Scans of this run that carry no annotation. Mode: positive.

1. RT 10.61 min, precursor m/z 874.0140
ms2 = {123.1202: 7, 265.2648: 17, 574.5003: 20, 574.5846: 22, 575.4977: 52, 576.5051: 100, 576.5444: 11, 577.4973: 11, 577.5334: 29, 577.5600: 14, 578.5281: 18, 591.4988: 24, 591.5348: 18, 599.4817: 7, 599.5015: 7, 599.5257: 22, 600.4822: 18, 600.4960: 27, 600.5059: 7, 600.5261: 28, 601.5076: 7, 602.5202: 37, 603.5358: 41, 614.6270: 4, 616.6231: 11, 616.6424: 4, 617.5225: 26, 838.7377: 4, 855.7394: 57, 855.7636: 13, 856.7147: 52, 856.8445: 4}

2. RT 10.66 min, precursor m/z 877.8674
ms2 = {239.2368: 1, 263.2367: 2, 265.2523: 2, 266.2560: 1, 313.2730: 2, 314.2768: 1, 339.2897: 2, 552.5059: 2, 575.5028: 23, 576.5066: 43, 577.5184: 61, 578.5210: 100, 579.5338: 23, 580.5372: 43, 603.5341: 47, 604.5375: 91, 605.5493: 3, 606.5520: 7, 842.7676: 1, 860.7790: 7, 874.9967: 4}

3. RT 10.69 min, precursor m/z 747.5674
ms2 = {105.0700: 1, 123.1155: 1, 135.1151: 1, 147.1174: 2, 149.1386: 1, 161.1340: 1, 163.1608: 1, 175.1348: 1, 184.0703: 1, 189.1622: 1, 203.1812: 2, 205.1902: 2, 215.1738: 1, 217.1892: 1, 219.2105: 1, 233.2208: 1, 233.2391: 1, 247.2404: 1, 257.2248: 2, 259.2455: 1, 261.2914: 1, 319.1964: 36, 369.3504: 36, 379.2116: 13, 379.2354: 2, 671.5737: 2, 671.5859: 3, 687.5499: 2, 729.7545: 1, 747.5588: 100}

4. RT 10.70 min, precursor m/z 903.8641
ms2 = {263.2369: 2, 265.2519: 1, 339.2875: 3, 340.2925: 2, 341.3042: 2, 342.3083: 2, 575.5045: 2, 576.5060: 4, 577.5175: 2, 578.5207: 5, 579.5346: 4, 580.5323: 9, 601.5156: 30, 602.5211: 62, 603.5340: 53, 604.5367: 100, 605.5488: 28, 606.5520: 54, 607.5635: 3, 608.5658: 6, 629.5502: 6, 630.5496: 16, 868.7808: 3, 886.7877: 20, 900.9342: 3}

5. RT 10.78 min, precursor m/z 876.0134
ms2 = {369.3578: 4, 551.5074: 4, 575.4963: 43, 576.5046: 89, 576.6122: 9, 577.5254: 54, 578.5250: 90, 579.5356: 9, 601.5202: 40, 602.5228: 100, 603.5253: 3, 603.5612: 5, 604.5376: 5, 605.5332: 4, 619.5273: 14, 857.7743: 4, 858.7700: 35, 858.8486: 8, 858.8862: 4}

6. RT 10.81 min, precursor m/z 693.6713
ms2 = {135.1165: 2, 147.1166: 3, 149.1323: 1, 161.1326: 3, 162.1372: 1, 175.1485: 1, 189.1645: 1, 203.1801: 1, 215.1805: 1, 233.2292: 1, 243.2099: 2, 244.2162: 1, 257.2253: 1, 259.2433: 1, 287.2735: 1, 288.2781: 1, 369.3535: 79, 370.3572: 100, 676.6152: 2}

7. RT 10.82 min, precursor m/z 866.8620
ms2 = {253.2523: 2, 565.5196: 12, 577.6856: 2, 579.5345: 100, 593.5515: 11, 864.0575: 1}

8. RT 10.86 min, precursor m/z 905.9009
ms2 = {263.2382: 1, 265.2531: 2, 341.3051: 2, 575.5049: 3, 576.5071: 5, 577.5208: 3, 578.5226: 6, 579.5363: 1, 580.5380: 2, 603.5355: 55, 604.5388: 100, 605.5513: 55, 606.5538: 100, 607.5668: 17, 608.5690: 35, 631.5649: 6, 632.5699: 14, 870.8014: 1, 888.8098: 7, 902.9460: 4}

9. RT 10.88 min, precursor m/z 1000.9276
ms2 = {88.1141: 15, 579.5099: 1, 579.5357: 4, 603.5190: 2, 643.5265: 1, 871.7518: 2, 872.7606: 7, 899.7990: 2, 899.8604: 1, 983.9667: 5, 1000.9145: 100}

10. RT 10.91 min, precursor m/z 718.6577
ms2 = {123.1140: 2, 135.1171: 6, 147.1189: 2, 149.1372: 2, 161.1292: 3, 165.1619: 1, 179.1728: 1, 184.0754: 15, 203.1736: 4, 215.1795: 2, 243.2141: 2, 245.2334: 1, 289.2741: 1, 369.3499: 100, 384.3417: 2, 395.3676: 2, 397.3833: 8, 576.5240: 3, 577.5143: 6, 611.2537: 3, 658.6207: 31, 686.6975: 3, 701.6297: 2, 701.7176: 1, 701.7312: 8}

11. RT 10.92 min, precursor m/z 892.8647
ms2 = {265.2523: 1, 549.4836: 2, 551.5010: 2, 563.5018: 3, 565.5210: 4, 577.5187: 19, 579.5330: 15, 591.5338: 100, 593.5498: 97, 605.5501: 82, 607.5673: 6, 619.5657: 38, 633.5800: 3, 647.5955: 2, 875.8087: 3, 889.9825: 3}

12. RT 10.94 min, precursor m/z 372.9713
ms2 = {97.0884: 8, 147.1117: 7, 147.1237: 7, 149.1215: 2, 161.1285: 5, 162.1379: 7, 164.1462: 8, 177.1546: 5, 245.2228: 9, 259.2382: 9, 260.2368: 9, 369.3509: 100}

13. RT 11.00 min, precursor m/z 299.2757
ms2 = {81.0689: 3, 88.1137: 1, 96.9522: 25, 112.9274: 5, 117.0683: 3, 119.0839: 4, 129.0697: 3, 130.9371: 73, 130.9538: 11, 133.0974: 4, 153.0138: 16, 153.0306: 3, 161.1247: 3, 171.0747: 2, 171.1208: 5, 173.1305: 5, 173.1550: 6, 187.0008: 100, 198.1215: 7, 201.1643: 5, 207.1451: 5, 212.1396: 2, 212.1736: 4, 217.2061: 5, 229.1890: 7, 238.9768: 6, 243.0619: 26, 243.0730: 9, 243.2153: 6, 257.2464: 2, 281.2491: 12, 299.2727: 78}

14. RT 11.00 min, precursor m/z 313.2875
ms2 = {65.0412: 2, 91.0543: 75, 102.1244: 1, 105.0260: 1, 119.0875: 3, 121.0349: 2, 121.0919: 3, 123.1266: 3, 131.0830: 2, 133.0982: 2, 135.1144: 2, 147.1072: 1, 149.0225: 100, 149.0486: 1, 159.1195: 2, 161.1435: 2, 163.1508: 2, 173.1290: 1, 189.1674: 2, 203.1777: 3, 205.0847: 29, 211.1017: 1, 217.2009: 3, 239.0670: 4, 243.2164: 3, 269.0337: 8, 269.0659: 2, 278.1804: 4, 295.2001: 2, 296.1575: 3, 296.1915: 10, 296.2339: 5, 313.2881: 40}

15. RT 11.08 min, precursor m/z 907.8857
ms2 = {577.5239: 5, 578.5238: 9, 579.5386: 2, 580.5358: 3, 605.5509: 50, 606.5554: 100, 607.5662: 32, 608.5690: 63, 633.5833: 7, 634.5873: 14, 636.6042: 2, 890.8264: 2}

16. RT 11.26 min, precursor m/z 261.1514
ms2 = {54.9889: 4, 83.0012: 3, 88.1125: 3, 98.9766: 100, 99.9805: 22, 109.0997: 3, 140.0020: 23, 140.9625: 3, 141.0047: 15, 141.0414: 14, 149.1346: 2, 158.9960: 10, 159.0356: 22, 159.9679: 3, 159.9824: 3, 159.9979: 7, 160.0114: 2, 160.0360: 19, 177.0773: 6, 200.0573: 5, 201.0027: 2, 201.0157: 3, 201.0287: 2, 201.0602: 16, 201.0820: 5, 201.0887: 2, 201.1113: 6, 219.1168: 4, 226.1951: 2, 242.9761: 7, 242.9908: 3, 244.1241: 9}

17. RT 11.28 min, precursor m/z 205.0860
ms2 = {63.9311: 6, 77.0374: 8, 78.9542: 6, 85.9461: 2, 87.0461: 2, 103.0082: 9, 122.9357: 25, 122.9486: 8, 127.9568: 35, 128.9538: 25, 132.0943: 3, 135.0771: 5, 163.0507: 6, 163.9675: 100, 169.9610: 6, 169.9698: 26, 169.9879: 6, 170.0909: 6, 170.9678: 37, 186.9966: 16, 187.9944: 19}

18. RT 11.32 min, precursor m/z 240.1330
ms2 = {84.0817: 2, 85.0421: 38, 111.0221: 1, 114.0288: 1, 114.0387: 1, 115.0122: 1, 127.0867: 61, 139.0583: 2, 139.0842: 1, 149.0258: 2, 155.0883: 1, 156.0735: 3, 157.1314: 1, 157.9818: 1, 164.0783: 2, 171.0833: 1, 177.0543: 4, 177.0767: 1, 180.9776: 2, 181.0011: 1, 181.0571: 1, 198.0867: 13, 198.1128: 2, 198.1214: 2, 198.1341: 1, 240.1352: 100}

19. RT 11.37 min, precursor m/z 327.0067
ms2 = {77.0422: 2, 80.9763: 4, 98.9847: 100, 143.1044: 1, 152.0611: 9, 153.0670: 3, 153.0792: 2, 168.0544: 8, 169.0998: 1, 174.9937: 51, 202.0810: 2, 215.0246: 12, 228.0930: 2, 229.1035: 4, 233.0372: 3, 250.9986: 58, 251.0503: 12, 266.9983: 1, 327.0064: 79}

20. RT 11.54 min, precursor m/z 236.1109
ms2 = {57.0714: 1, 58.0780: 1, 98.9740: 3, 99.0465: 4, 101.0596: 1, 113.0603: 5, 115.0733: 2, 117.0613: 1, 123.0828: 1, 124.0867: 4, 134.0361: 5, 141.0601: 1, 152.0821: 2, 158.0138: 7, 159.0655: 100, 176.1193: 2, 179.1076: 3, 179.1297: 1, 180.1116: 6, 180.1376: 3, 194.0928: 5, 194.1296: 3, 194.1459: 2, 201.0836: 2, 201.1079: 2, 218.0700: 1, 218.1556: 2, 219.0872: 7, 219.1216: 6, 219.1595: 2, 236.1131: 76}

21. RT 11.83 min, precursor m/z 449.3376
ms2 = {59.0633: 100, 84.0799: 2, 102.1311: 3, 366.2033: 3, 368.3423: 4}

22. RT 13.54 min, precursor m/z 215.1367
ms2 = {54.9413: 2, 67.0570: 1, 69.9626: 11, 71.9418: 6, 86.0627: 1, 89.0364: 15, 98.9780: 1, 102.0950: 2, 113.0345: 4, 113.9508: 100, 114.0359: 4, 114.0590: 1, 127.0873: 3, 128.0892: 1, 131.0819: 31, 131.9617: 14, 141.9554: 2, 154.9770: 76, 155.0788: 3, 155.1071: 1, 155.9765: 2, 155.9991: 1, 156.0786: 6, 173.0917: 4, 173.1283: 62, 173.9865: 5, 174.0084: 9, 179.0552: 2, 197.1218: 2, 198.1293: 9, 215.1373: 32}

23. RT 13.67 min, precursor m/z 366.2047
ms2 = {84.0817: 3, 88.1130: 50, 101.0592: 7, 102.0900: 2, 127.0886: 5, 138.0340: 4, 139.0123: 5, 149.0214: 4, 181.0610: 8, 201.0451: 7, 201.0535: 3, 222.9548: 1, 223.0680: 4, 223.1087: 23, 240.1708: 5, 263.0138: 1, 265.1299: 8, 265.1675: 1, 279.0938: 100, 282.1819: 25, 313.2570: 1, 324.1570: 3, 324.1908: 11, 324.2083: 2, 324.2231: 2, 349.2244: 8, 349.2910: 4, 366.2052: 65}

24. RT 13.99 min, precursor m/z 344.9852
ms2 = {98.9841: 12, 104.9926: 23, 165.0043: 2, 174.9904: 5, 175.9905: 3, 180.9814: 5, 181.0145: 14, 216.0253: 3, 222.9064: 1, 241.0751: 2, 250.9973: 4, 251.9988: 3, 252.0517: 2, 262.9814: 100, 263.0284: 1, 284.9552: 2, 328.0118: 17, 328.0453: 2, 328.0816: 91, 344.9865: 94}

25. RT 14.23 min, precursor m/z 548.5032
ms2 = {57.0720: 1, 71.0908: 1, 107.0496: 12, 149.0597: 36, 163.1094: 8, 167.0691: 21, 167.0836: 3, 201.1123: 2, 205.1258: 6, 219.1621: 1, 219.1778: 2, 313.2315: 3, 317.1023: 3, 364.8599: 1, 419.3544: 91, 475.4152: 100, 489.2330: 2, 489.2649: 12, 490.3711: 1, 531.3532: 4, 531.4053: 3, 531.4738: 13, 531.4917: 4, 548.5090: 77}

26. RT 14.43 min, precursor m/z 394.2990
ms2 = {57.0742: 3, 71.0863: 3, 84.0828: 3, 84.0909: 1, 88.1153: 4, 102.1273: 2, 116.1418: 2, 127.0859: 7, 149.0235: 32, 150.0262: 47, 150.0512: 1, 151.0282: 60, 152.0309: 21, 167.0363: 3, 168.0371: 6, 169.0402: 5, 191.1071: 4, 198.1219: 1, 227.0834: 9, 240.1777: 3, 268.1422: 5, 273.9479: 5, 273.9631: 2, 281.1774: 2, 282.1598: 4, 311.1341: 7, 311.1728: 8, 311.2173: 5, 334.0270: 3, 352.1912: 2, 352.2283: 4, 352.9823: 2, 359.2993: 9, 377.2635: 11, 377.3161: 7, 394.2956: 100}

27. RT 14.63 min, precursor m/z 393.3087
ms2 = {57.0721: 3, 58.0765: 1, 71.0869: 5, 72.0897: 1, 84.0840: 1, 113.1320: 3, 114.1358: 2, 121.0276: 3, 123.0348: 1, 149.0234: 100, 150.0266: 93, 151.0281: 58, 167.0323: 12, 168.0375: 13, 169.0387: 9, 262.1574: 3, 263.1528: 3, 272.9364: 3, 280.1640: 7, 281.1635: 9, 309.1216: 1, 310.1381: 1, 310.1546: 2, 315.9315: 2, 333.0146: 1, 333.0385: 2, 333.1527: 2, 349.0068: 2, 351.2058: 2, 376.2174: 2, 376.2598: 3}

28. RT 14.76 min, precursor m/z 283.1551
ms2 = {69.0726: 1, 85.0385: 1, 96.9521: 11, 102.9679: 29, 104.9920: 2, 109.1041: 2, 114.0612: 2, 114.9611: 100, 121.1026: 2, 127.0830: 4, 128.0823: 2, 139.0156: 3, 153.1013: 1, 157.1047: 2, 162.9882: 13, 163.0240: 18, 171.0241: 28, 181.0611: 8, 181.9754: 2, 182.0772: 7, 196.1429: 3, 199.0794: 2, 200.1413: 2, 222.9665: 2, 223.0601: 2, 223.0785: 5, 223.0996: 12, 223.1478: 2, 224.1069: 9, 227.0861: 14, 241.1189: 7, 241.1787: 2, 255.2098: 2, 265.1895: 2, 265.2166: 2, 283.1566: 90}

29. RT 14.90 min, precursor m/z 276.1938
ms2 = {57.0727: 4, 95.0973: 1, 98.9763: 7, 113.9502: 2, 114.9495: 3, 128.9528: 2, 132.9605: 3, 133.1016: 1, 154.9759: 4, 155.9725: 12, 157.0216: 1, 158.0102: 12, 159.1191: 1, 161.0964: 6, 163.1079: 1, 164.0706: 4, 174.9740: 1, 177.1287: 6, 178.1190: 7, 185.1135: 3, 189.1281: 1, 199.1351: 1, 215.9682: 1, 216.0564: 2, 217.1576: 8, 218.1511: 2, 220.1309: 9, 233.1933: 10, 234.1151: 2, 234.1414: 2, 234.1849: 100, 241.1473: 4, 259.1560: 2, 259.1851: 4, 276.1963: 66}

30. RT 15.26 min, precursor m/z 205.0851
ms2 = {63.9279: 9, 78.9539: 13, 84.9952: 15, 85.9446: 11, 86.9453: 2, 87.0433: 8, 103.0062: 29, 114.9418: 4, 119.9778: 7, 122.9423: 29, 124.0895: 2, 127.9564: 53, 128.9571: 49, 145.0518: 16, 145.0616: 6, 146.0800: 6, 149.0252: 24, 159.1183: 2, 163.9673: 100, 169.9658: 79, 170.1220: 9, 170.9679: 78, 186.9944: 66, 187.9947: 52, 188.0954: 26, 188.1202: 7, 188.1323: 5}

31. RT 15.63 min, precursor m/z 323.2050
ms2 = {88.1152: 2, 98.9762: 3, 104.9928: 19, 127.0847: 2, 138.0300: 2, 158.9644: 3, 159.0332: 2, 180.0746: 2, 180.9770: 3, 197.1324: 3, 203.0271: 2, 219.1275: 2, 222.0887: 2, 222.1230: 3, 236.1371: 2, 239.1397: 1, 240.1273: 3, 240.1568: 3, 262.9814: 100, 264.1689: 4, 281.1288: 1, 281.1560: 3, 281.1961: 8, 305.2330: 3, 305.2492: 2}

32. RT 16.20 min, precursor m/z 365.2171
ms2 = {80.9491: 28, 84.0831: 23, 88.1147: 12, 127.0838: 21, 139.0103: 7, 179.0752: 13, 180.0761: 25, 185.0426: 30, 185.0560: 8, 203.0530: 100, 222.0905: 14, 222.1276: 33, 222.9490: 19, 236.1375: 10, 264.1336: 79, 281.1942: 42, 282.1470: 92, 282.1916: 16, 304.9662: 49, 320.9798: 61, 323.1396: 22, 323.1725: 34, 323.2032: 42}

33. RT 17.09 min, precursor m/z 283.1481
ms2 = {81.0735: 1, 84.0807: 2, 96.9519: 12, 102.9693: 41, 114.9617: 100, 127.0834: 2, 139.0139: 4, 140.0785: 3, 153.0988: 3, 155.0798: 2, 162.9897: 16, 163.0253: 30, 171.0240: 27, 181.0602: 4, 182.0566: 4, 182.0782: 4, 223.0434: 4, 223.0532: 2, 223.0737: 2, 223.1063: 13, 223.1481: 3, 223.1666: 1, 224.1101: 6, 227.0865: 20, 241.0826: 2, 241.1231: 6, 241.1606: 5, 247.2423: 3, 265.1505: 3, 265.1823: 5, 265.2123: 5, 265.2267: 2, 265.2483: 2, 265.2575: 2, 266.1451: 3, 266.1750: 2}

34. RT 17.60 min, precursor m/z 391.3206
ms2 = {57.0723: 2, 71.0873: 3, 113.1322: 2, 121.0289: 2, 149.0235: 100, 167.0340: 12, 261.1490: 2, 279.1583: 8}

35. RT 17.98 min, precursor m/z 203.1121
ms2 = {60.0461: 5, 82.9991: 100, 98.9745: 2, 101.0089: 64, 101.9495: 4, 101.9679: 1, 102.0913: 15, 111.0037: 3, 119.0168: 1, 128.9538: 4, 129.0714: 1, 143.0175: 13, 143.0557: 86, 161.0687: 5, 161.0939: 5, 161.9664: 2, 203.1127: 37}

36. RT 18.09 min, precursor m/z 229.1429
ms2 = {55.0594: 43, 59.0634: 21, 60.0823: 21, 84.0483: 34, 109.0128: 67, 111.0456: 42, 127.0859: 86, 128.0688: 31, 128.0899: 41, 129.0546: 35, 131.0836: 21, 145.0517: 44, 150.9661: 11, 154.9284: 11, 167.9591: 24, 169.0944: 67, 170.0895: 48, 176.1536: 36, 183.1052: 37, 187.1138: 63, 187.1348: 100, 187.1486: 83, 211.1357: 66, 211.1418: 40, 212.1254: 13}

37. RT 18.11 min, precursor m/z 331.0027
ms2 = {80.9712: 1, 91.0556: 20, 92.0563: 12, 98.9841: 100, 149.0211: 23, 149.0313: 3, 150.0146: 3, 150.0233: 5, 150.0288: 8, 169.9082: 5, 174.9927: 39, 176.9880: 30, 177.0025: 13, 190.8791: 2, 205.0875: 4, 206.0913: 9, 210.9983: 2, 252.9975: 34, 253.0128: 12, 254.9855: 5, 254.9972: 25, 255.0238: 6, 270.8685: 12, 272.1331: 4, 287.0533: 6, 312.9211: 7, 312.9960: 7, 314.1463: 47, 314.1745: 4, 330.9995: 79}

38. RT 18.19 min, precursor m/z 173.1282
ms2 = {54.9432: 2, 55.0589: 4, 55.0652: 4, 56.0652: 2, 56.9655: 10, 71.9369: 4, 71.9477: 9, 73.0425: 4, 86.0604: 17, 89.0356: 30, 112.9234: 100, 113.0249: 19, 113.9524: 25, 114.0145: 5, 114.0424: 14, 127.0907: 14, 131.0796: 71, 131.0907: 37, 137.0615: 12, 154.9275: 3, 154.9378: 16, 154.9767: 16, 154.9899: 10, 155.0717: 29, 173.1274: 89}

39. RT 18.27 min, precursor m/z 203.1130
ms2 = {60.0476: 3, 61.9294: 2, 82.9994: 100, 83.0290: 2, 84.0031: 2, 84.9959: 2, 98.9749: 2, 101.0091: 86, 101.9496: 8, 101.9884: 3, 102.0938: 13, 111.0030: 6, 120.9423: 3, 123.0781: 2, 124.9998: 2, 125.0283: 2, 128.9550: 4, 142.0753: 3, 142.9763: 5, 143.0193: 13, 143.0340: 5, 143.0558: 83, 143.1075: 2, 144.0996: 1, 151.0727: 3, 155.0804: 2, 161.0338: 2, 161.0659: 4, 161.0997: 6, 161.9677: 7, 162.0075: 7, 168.1073: 3, 185.0870: 4, 186.1112: 2, 186.1215: 4, 203.1137: 39}

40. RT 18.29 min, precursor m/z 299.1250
ms2 = {57.0736: 4, 96.9504: 17, 98.9767: 5, 130.9377: 82, 136.9264: 4, 140.9643: 3, 152.9146: 3, 153.0128: 6, 154.9081: 3, 155.0804: 3, 158.9945: 2, 169.0868: 3, 171.1053: 3, 172.9597: 3, 180.9777: 8, 187.0005: 100, 194.9245: 8, 196.9276: 8, 216.9475: 15, 236.9340: 6, 238.9144: 11, 238.9521: 8, 238.9957: 4, 239.0189: 3, 240.8813: 4, 240.9714: 4, 243.0632: 38, 254.9427: 2, 254.9505: 5, 257.1362: 3, 257.9663: 7, 280.9221: 4, 281.2432: 7, 282.1267: 5, 282.1850: 3, 299.1265: 65}

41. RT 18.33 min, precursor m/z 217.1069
ms2 = {54.9873: 8, 55.0602: 2, 56.9666: 2, 71.9536: 3, 83.0508: 4, 96.9590: 4, 98.9761: 100, 111.0432: 3, 114.9190: 17, 115.9624: 3, 127.0783: 2, 128.0634: 3, 129.0683: 4, 133.9718: 4, 139.0020: 5, 154.9311: 2, 155.0391: 2, 155.0705: 8, 156.8886: 2, 156.9354: 6, 156.9727: 3, 157.0179: 48, 158.0105: 5, 158.9458: 7, 158.9955: 3, 159.0350: 4, 172.9640: 5, 173.0784: 10, 174.9404: 2, 175.0245: 2, 175.9853: 4, 180.9801: 2, 182.1297: 2, 200.0862: 5, 200.1338: 3, 217.1065: 31}

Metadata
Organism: Homo sapiens
Run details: material: plasma
Project: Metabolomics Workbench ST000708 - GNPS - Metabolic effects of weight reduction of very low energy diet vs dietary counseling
